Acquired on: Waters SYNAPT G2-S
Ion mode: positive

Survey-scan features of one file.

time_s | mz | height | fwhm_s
887 | 825.770 | 1.9e2 | 7
887 | 822.753 | 1.3e2 | 7
889 | 320.294 | 1.8e2 | 12
890 | 171.148 | 3.1e2 | 21
890 | 611.191 | 2.4e2 | 5
890 | 663.450 | 1.4e2 | 28
890 | 538.164 | 1.4e2 | 5
890 | 271.166 | 1.4e2 | 21
890 | 614.176 | 1.3e2 | 27
890 | 823.754 | 1.2e2 | 5
891 | 687.206 | 3.9e2 | 11
891 | 142.034 | 3.4e2 | 33
891 | 705.125 | 1.8e2 | 8
891 | 659.476 | 1.5e2 | 18
892 | 194.153 | 3.6e2 | 41
892 | 835.241 | 3.0e2 | 19
892 | 226.179 | 2.6e2 | 15
892 | 310.199 | 1.5e2 | 21
893 | 326.377 | 2.6e2 | 6
893 | 125.071 | 2.1e2 | 5
893 | 355.282 | 1.4e2 | 11
893 | 170.128 | 1.3e2 | 17
894 | 209.152 | 1.8e2 | 10
894 | 273.165 | 1.7e2 | 18
894 | 824.754 | 1.6e2 | 11
895 | 199.180 | 2.2e2 | 11
895 | 401.211 | 1.4e2 | 8
895 | 800.245 | 1.3e2 | 22
896 | 688.194 | 2.1e2 | 9
896 | 335.340 | 1.5e2 | 44
897 | 156.066 | 2.1e2 | 19
897 | 429.087 | 1.3e2 | 19
897 | 279.279 | 1.3e2 | 13
897 | 664.456 | 1.3e2 | 6
897 | 351.098 | 1.2e2 | 32
898 | 125.025 | 3.0e2 | 13
898 | 182.189 | 2.7e2 | 13
898 | 731.134 | 1.8e2 | 19
898 | 399.250 | 1.4e2 | 11
899 | 687.188 | 3.3e2 | 8
899 | 187.126 | 2.3e2 | 26
899 | 355.069 | 2.3e2 | 11
899 | 779.152 | 1.7e2 | 10
899 | 413.265 | 1.7e2 | 24
899 | 368.422 | 1.3e2 | 12
900 | 348.323 | 2.9e2 | 16
900 | 126.054 | 1.7e2 | 10
900 | 139.122 | 1.6e2 | 35
900 | 166.096 | 1.3e2 | 10
901 | 752.232 | 3.2e2 | 16
901 | 375.213 | 2.7e2 | 14
901 | 280.096 | 2.6e2 | 24
901 | 160.901 | 2.4e2 | 19
901 | 175.132 | 2.3e2 | 39
901 | 165.113 | 2.2e2 | 29
901 | 359.234 | 1.7e2 | 11
901 | 241.268 | 1.7e2 | 7
901 | 231.124 | 1.6e2 | 18
902 | 149.024 | 2.4e2 | 11
902 | 153.138 | 1.4e2 | 9
903 | 182.190 | 4.1e2 | 14
903 | 217.106 | 2.9e2 | 6
903 | 666.599 | 1.3e2 | 11
903 | 732.134 | 1.2e2 | 22
905 | 693.179 | 3.0e2 | 12
905 | 537.163 | 2.5e2 | 46
905 | 170.129 | 1.5e2 | 8
905 | 593.440 | 1.5e2 | 9
905 | 209.171 | 1.3e2 | 13
905 | 482.399 | 1.2e2 | 7
906 | 688.202 | 3.5e2 | 6
906 | 686.207 | 3.1e2 | 9
906 | 834.221 | 2.5e2 | 17
906 | 516.539 | 1.9e2 | 12
906 | 258.274 | 1.9e2 | 17
906 | 359.239 | 1.6e2 | 15
906 | 144.928 | 1.2e2 | 8
907 | 326.380 | 2.6e2 | 11
907 | 710.189 | 2.3e2 | 10
907 | 439.167 | 1.3e2 | 13
908 | 144.031 | 2.1e2 | 8
908 | 761.230 | 2.0e2 | 15
909 | 339.369 | 1.6e2 | 12
909 | 215.125 | 1.2e2 | 14
910 | 415.035 | 1.7e2 | 6
910 | 429.242 | 1.6e2 | 23
911 | 125.027 | 2.0e2 | 8
912 | 176.874 | 3.2e2 | 16
912 | 160.901 | 3.0e2 | 29
912 | 258.279 | 2.3e2 | 12
912 | 375.096 | 2.3e2 | 15
912 | 281.088 | 2.0e2 | 10
912 | 310.199 | 1.8e2 | 22
912 | 341.014 | 1.2e2 | 17
913 | 388.390 | 3.2e2 | 22
913 | 687.212 | 1.9e2 | 9
913 | 665.575 | 1.3e2 | 22
913 | 286.339 | 1.2e2 | 9
914 | 516.533 | 1.3e2 | 6
914 | 538.157 | 1.2e2 | 13
915 | 637.464 | 1.5e2 | 10
916 | 613.180 | 3.1e2 | 10
916 | 170.128 | 1.9e2 | 6
917 | 175.132 | 2.1e2 | 59
917 | 176.877 | 1.7e2 | 8
917 | 801.243 | 1.7e2 | 22
917 | 837.232 | 1.5e2 | 12
918 | 779.141 | 2.4e2 | 12
918 | 423.195 | 1.7e2 | 25
919 | 297.145 | 3.2e2 | 10
919 | 731.126 | 2.1e2 | 14
919 | 156.064 | 1.4e2 | 12
919 | 181.168 | 1.2e2 | 5
922 | 693.182 | 3.3e2 | 6
922 | 144.031 | 2.3e2 | 8
923 | 306.308 | 4.3e2 | 10
923 | 761.206 | 3.5e2 | 7
923 | 659.482 | 1.5e2 | 9
923 | 460.477 | 1.3e2 | 23
924 | 762.216 | 4.1e2 | 8
924 | 209.172 | 1.8e2 | 13
924 | 689.200 | 1.8e2 | 7
924 | 230.137 | 1.4e2 | 8
925 | 169.135 | 2.1e2 | 10
925 | 339.372 | 1.4e2 | 18
926 | 549.411 | 1.2e2 | 8
927 | 346.309 | 2.4e2 | 16
927 | 271.166 | 2.0e2 | 7
927 | 111.091 | 1.9e2 | 11
927 | 663.449 | 1.3e2 | 18
927 | 189.114 | 1.3e2 | 20
927 | 402.408 | 1.2e2 | 6
928 | 217.104 | 3.1e2 | 6
928 | 103.075 | 2.4e2 | 20
928 | 165.113 | 2.2e2 | 15
928 | 375.209 | 1.7e2 | 16
928 | 167.156 | 1.2e2 | 7
929 | 801.245 | 1.4e2 | 9
929 | 173.079 | 1.4e2 | 11
929 | 226.108 | 1.2e2 | 10
930 | 241.271 | 2.7e2 | 14
930 | 258.277 | 2.2e2 | 22
930 | 247.166 | 2.1e2 | 5
930 | 213.112 | 1.9e2 | 51
931 | 143.037 | 2.1e2 | 6
931 | 625.310 | 1.6e2 | 18
932 | 693.175 | 3.2e2 | 6
932 | 348.322 | 1.7e2 | 21
933 | 537.158 | 2.2e2 | 11
933 | 166.097 | 1.3e2 | 15
934 | 703.500 | 1.5e2 | 11
934 | 731.136 | 1.4e2 | 12
934 | 609.342 | 1.3e2 | 8
934 | 374.341 | 1.2e2 | 24
935 | 613.177 | 3.7e2 | 8
935 | 226.180 | 3.0e2 | 10
935 | 658.503 | 1.5e2 | 8
935 | 192.136 | 1.5e2 | 12
937 | 281.090 | 2.2e2 | 10
937 | 779.142 | 1.9e2 | 18
937 | 158.011 | 1.4e2 | 12
937 | 270.315 | 1.3e2 | 9
938 | 551.635 | 3.5e2 | 9
938 | 780.143 | 1.7e2 | 39
938 | 160.904 | 1.5e2 | 8
938 | 156.065 | 1.5e2 | 18
938 | 269.303 | 1.4e2 | 14
939 | 439.169 | 2.0e2 | 8
939 | 801.234 | 1.3e2 | 6
940 | 752.228 | 2.7e2 | 10
940 | 280.094 | 2.2e2 | 18
940 | 162.091 | 1.3e2 | 9
941 | 751.238 | 3.3e2 | 12
941 | 281.050 | 2.7e2 | 11
941 | 355.068 | 2.4e2 | 32
941 | 346.312 | 1.6e2 | 5
942 | 613.182 | 2.9e2 | 8
942 | 181.171 | 2.0e2 | 11
942 | 157.133 | 1.5e2 | 10
942 | 402.406 | 1.4e2 | 8
943 | 687.204 | 4.3e2 | 7
943 | 139.123 | 3.1e2 | 11
943 | 762.220 | 2.7e2 | 20
944 | 139.914 | 2.0e2 | 23
944 | 112.896 | 2.0e2 | 10
944 | 209.154 | 1.9e2 | 18
944 | 242.283 | 1.5e2 | 18
945 | 355.073 | 3.0e2 | 3
945 | 375.213 | 3.0e2 | 20
945 | 752.228 | 2.6e2 | 7
945 | 143.037 | 1.6e2 | 9
945 | 659.483 | 1.5e2 | 7
945 | 335.342 | 1.4e2 | 9
946 | 688.194 | 3.2e2 | 14
946 | 706.127 | 2.5e2 | 6
946 | 348.326 | 2.4e2 | 17
946 | 614.176 | 1.9e2 | 19
947 | 182.190 | 4.4e2 | 47
947 | 171.148 | 3.5e2 | 34
947 | 688.202 | 3.0e2 | 21
947 | 148.086 | 2.0e2 | 32
947 | 376.355 | 1.6e2 | 105
948 | 693.179 | 2.8e2 | 9
948 | 782.142 | 1.7e2 | 13
949 | 194.152 | 4.1e2 | 5
949 | 198.160 | 1.8e2 | 9
949 | 781.157 | 1.3e2 | 10
949 | 189.114 | 1.3e2 | 10
950 | 487.509 | 4.0e2 | 26
950 | 241.270 | 2.4e2 | 16
950 | 199.179 | 2.1e2 | 25
950 | 538.162 | 2.1e2 | 15
950 | 801.248 | 1.6e2 | 17
951 | 169.133 | 4.2e2 | 17
951 | 515.541 | 3.5e2 | 10
951 | 176.877 | 2.3e2 | 9
951 | 705.137 | 1.5e2 | 6
951 | 247.167 | 1.2e2 | 6
953 | 835.237 | 3.0e2 | 45
953 | 170.129 | 2.7e2 | 21
953 | 126.054 | 1.6e2 | 33
953 | 297.142 | 1.3e2 | 10
953 | 209.167 | 1.2e2 | 11
954 | 612.190 | 1.8e2 | 9
954 | 439.171 | 1.7e2 | 14
955 | 751.231 | 4.5e2 | 15
955 | 320.294 | 1.5e2 | 7
955 | 351.098 | 1.5e2 | 16
956 | 834.242 | 3.5e2 | 6
956 | 194.154 | 3.4e2 | 22
956 | 199.181 | 2.1e2 | 9
956 | 693.185 | 2.1e2 | 13
956 | 177.112 | 1.3e2 | 16
957 | 429.238 | 2.3e2 | 43
957 | 355.067 | 1.8e2 | 7
958 | 212.237 | 4.3e2 | 13
958 | 711.206 | 3.9e2 | 14
958 | 125.108 | 1.9e2 | 11
958 | 182.081 | 1.2e2 | 8
959 | 706.133 | 1.7e2 | 9
959 | 637.464 | 1.3e2 | 16
960 | 522.591 | 1.8e2 | 14
960 | 763.216 | 1.2e2 | 27
961 | 230.247 | 2.5e2 | 19
961 | 707.124 | 1.9e2 | 20
961 | 799.255 | 1.8e2 | 4
961 | 374.340 | 1.7e2 | 9
961 | 659.475 | 1.4e2 | 4
961 | 836.245 | 1.4e2 | 13
963 | 711.200 | 2.9e2 | 8
963 | 348.329 | 1.9e2 | 7
964 | 258.279 | 2.6e2 | 32
964 | 703.506 | 1.6e2 | 10
964 | 526.430 | 1.4e2 | 5
964 | 174.090 | 1.2e2 | 21
966 | 833.248 | 3.5e2 | 8
966 | 712.215 | 1.4e2 | 10
966 | 286.338 | 1.3e2 | 17
966 | 285.043 | 1.2e2 | 8
967 | 715.162 | 1.3e2 | 8
968 | 459.478 | 3.3e2 | 13
968 | 209.173 | 2.5e2 | 10
968 | 213.239 | 1.5e2 | 9
968 | 705.120 | 1.5e2 | 12
968 | 247.166 | 1.5e2 | 9
969 | 752.232 | 4.4e2 | 10
969 | 833.227 | 3.6e2 | 6
969 | 230.138 | 2.6e2 | 14
969 | 279.278 | 1.7e2 | 10
970 | 800.246 | 2.3e2 | 13
970 | 731.133 | 2.2e2 | 44
970 | 706.133 | 2.0e2 | 10
970 | 762.209 | 1.9e2 | 31
970 | 388.387 | 1.9e2 | 9
970 | 570.594 | 1.8e2 | 32
970 | 195.185 | 1.5e2 | 9
971 | 335.339 | 1.7e2 | 20
971 | 615.450 | 1.3e2 | 27
972 | 487.503 | 4.3e2 | 57
972 | 175.133 | 2.5e2 | 9
972 | 537.163 | 2.2e2 | 12
972 | 165.113 | 2.0e2 | 10
973 | 241.270 | 2.9e2 | 5
973 | 799.257 | 2.2e2 | 7
973 | 423.197 | 1.7e2 | 12
973 | 388.397 | 1.7e2 | 11
973 | 752.244 | 1.2e2 | 9
974 | 536.167 | 4.1e2 | 15
974 | 359.239 | 2.2e2 | 15
974 | 123.040 | 1.4e2 | 17
974 | 125.071 | 1.3e2 | 22
975 | 140.001 | 3.7e2 | 4
975 | 355.068 | 2.6e2 | 6
975 | 399.249 | 2.5e2 | 15
975 | 129.102 | 2.3e2 | 18
975 | 242.986 | 1.4e2 | 6
976 | 181.169 | 2.0e2 | 31
976 | 836.234 | 1.7e2 | 13
976 | 285.044 | 1.6e2 | 7
976 | 209.203 | 1.5e2 | 7
976 | 286.308 | 1.2e2 | 7
978 | 751.223 | 3.5e2 | 9
978 | 281.050 | 2.4e2 | 16
978 | 312.364 | 2.0e2 | 6
978 | 207.123 | 1.3e2 | 11
979 | 731.125 | 1.6e2 | 9
979 | 242.282 | 1.5e2 | 13
980 | 710.197 | 4.5e2 | 10
980 | 612.190 | 3.2e2 | 4
980 | 194.152 | 3.0e2 | 19
980 | 613.178 | 2.0e2 | 15
980 | 230.246 | 1.8e2 | 11
980 | 310.198 | 1.7e2 | 11
980 | 368.424 | 1.3e2 | 13
981 | 687.203 | 4.0e2 | 9
981 | 230.141 | 2.2e2 | 7
981 | 209.153 | 2.2e2 | 63
982 | 800.242 | 3.9e2 | 18
982 | 550.617 | 2.0e2 | 5
982 | 746.550 | 1.5e2 | 12
982 | 503.105 | 1.2e2 | 7
983 | 593.440 | 1.8e2 | 10
983 | 226.184 | 1.6e2 | 6
983 | 538.161 | 1.5e2 | 45
985 | 681.491 | 1.4e2 | 10
985 | 184.995 | 1.3e2 | 14
986 | 226.012 | 3.7e2 | 7
986 | 285.040 | 3.5e2 | 10
986 | 158.012 | 3.1e2 | 16
986 | 256.961 | 2.4e2 | 8
986 | 148.086 | 2.3e2 | 5
986 | 104.992 | 2.1e2 | 10
986 | 389.396 | 1.4e2 | 9
987 | 711.209 | 3.9e2 | 17
987 | 354.283 | 3.0e2 | 20
987 | 694.183 | 2.2e2 | 11
987 | 637.463 | 1.8e2 | 12
987 | 663.450 | 1.6e2 | 20
987 | 359.242 | 1.4e2 | 13
988 | 780.147 | 1.8e2 | 19
990 | 835.237 | 3.1e2 | 18
990 | 230.138 | 2.1e2 | 11
991 | 800.250 | 3.7e2 | 6
991 | 693.176 | 3.5e2 | 19
991 | 761.206 | 2.3e2 | 10
991 | 779.139 | 2.2e2 | 9
991 | 516.539 | 1.8e2 | 24
991 | 460.477 | 1.4e2 | 27
992 | 170.128 | 3.5e2 | 10
992 | 181.033 | 1.5e2 | 20
993 | 213.112 | 2.3e2 | 18
993 | 139.914 | 2.0e2 | 23
993 | 335.339 | 1.7e2 | 17
993 | 706.127 | 1.5e2 | 10
994 | 284.043 | 2.2e2 | 12
994 | 230.249 | 1.6e2 | 11
994 | 107.060 | 1.4e2 | 7
994 | 228.007 | 1.4e2 | 9
995 | 705.134 | 2.8e2 | 13
995 | 273.168 | 1.2e2 | 11
996 | 149.025 | 1.7e2 | 13
997 | 388.391 | 3.6e2 | 17
997 | 536.161 | 3.3e2 | 18
997 | 159.010 | 2.1e2 | 10
997 | 120.982 | 1.5e2 | 8
997 | 570.454 | 1.5e2 | 9
997 | 338.967 | 1.4e2 | 6
998 | 760.225 | 4.0e2 | 11
998 | 760.203 | 2.0e2 | 18
998 | 762.217 | 1.6e2 | 14
998 | 782.147 | 1.4e2 | 12
998 | 209.173 | 1.4e2 | 41
998 | 753.236 | 1.3e2 | 22
999 | 711.204 | 3.6e2 | 14
999 | 326.379 | 3.0e2 | 19
999 | 149.023 | 2.0e2 | 48
999 | 217.102 | 1.9e2 | 5
999 | 367.013 | 1.8e2 | 8
1000 | 139.123 | 2.5e2 | 11
1000 | 291.073 | 1.5e2 | 19
1002 | 268.296 | 3.2e2 | 7
1002 | 833.245 | 3.1e2 | 12
1002 | 199.180 | 1.8e2 | 21
1003 | 323.993 | 2.2e2 | 6
1003 | 175.130 | 1.7e2 | 13
1003 | 269.301 | 1.3e2 | 15
1004 | 348.324 | 2.9e2 | 52
1004 | 103.076 | 2.1e2 | 7
1004 | 731.142 | 1.3e2 | 10
1005 | 611.185 | 4.1e2 | 10
1005 | 688.191 | 1.8e2 | 16
1005 | 368.020 | 1.6e2 | 13
1006 | 287.042 | 3.1e2 | 16
1006 | 383.994 | 1.3e2 | 11
1006 | 406.990 | 1.2e2 | 11
1007 | 686.205 | 4.1e2 | 7
1007 | 834.242 | 3.6e2 | 24
1007 | 436.939 | 2.2e2 | 15
1007 | 802.238 | 2.0e2 | 19
1007 | 183.998 | 1.9e2 | 21
